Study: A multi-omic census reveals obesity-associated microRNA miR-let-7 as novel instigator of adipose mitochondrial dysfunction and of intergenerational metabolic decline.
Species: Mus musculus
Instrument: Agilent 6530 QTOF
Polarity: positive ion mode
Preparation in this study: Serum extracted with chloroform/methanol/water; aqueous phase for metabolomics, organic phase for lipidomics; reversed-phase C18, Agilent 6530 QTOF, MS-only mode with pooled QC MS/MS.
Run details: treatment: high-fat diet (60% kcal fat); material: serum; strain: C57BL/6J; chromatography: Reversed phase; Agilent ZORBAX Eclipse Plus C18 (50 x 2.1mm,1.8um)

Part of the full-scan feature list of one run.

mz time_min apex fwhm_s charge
169.056 1.95 7.0e2 4 -
290.084 1.96 1.1e3 4 -
142.954 1.96 8.2e2 5 -
329.143 1.97 1.1e3 4 -
342.169 1.97 9.4e2 3 -
492.168 1.97 8.4e2 3 -
44.050 1.97 7.5e2 3 -
447.206 1.97 7.3e2 2 -
448.210 1.98 2.9e3 3 1
418.251 1.98 2.5e3 3 -
549.341 1.98 2.4e3 2 1
363.123 1.98 1.5e3 3 -
470.192 1.98 1.5e3 3 -
416.261 1.98 7.5e2 2 -
232.027 1.98 2.6e3 5 -
432.238 1.98 1.9e3 3 1
317.119 1.98 1.8e3 3 -
353.093 1.98 1.6e3 4 -
440.229 1.98 1.4e3 3 -
339.097 1.98 1.2e3 3 -
333.160 1.98 9.3e2 2 -
254.010 1.98 6.9e2 4 -
216.054 1.99 1.8e3 5 -
175.120 1.99 1.0e3 5 -
224.125 1.99 8.5e2 4 -
220.077 1.99 8.5e2 4 -
504.259 1.99 2.4e3 4 1
285.176 1.99 8.1e2 2 -
203.053 2.00 2.7e3 9 1
404.138 2.00 6.8e2 1 -
263.072 2.01 9.1e2 4 -
364.127 2.01 8.2e2 3 -
419.316 2.01 8.4e2 29 -
72.081 2.01 7.1e2 16 -
251.064 2.02 2.3e3 3 -
252.635 2.02 1.3e3 3 -
117.056 2.02 1.2e3 4 -
99.044 2.02 1.0e3 3 -
113.035 2.02 2.0e3 3 -
428.078 2.03 3.0e3 3 1
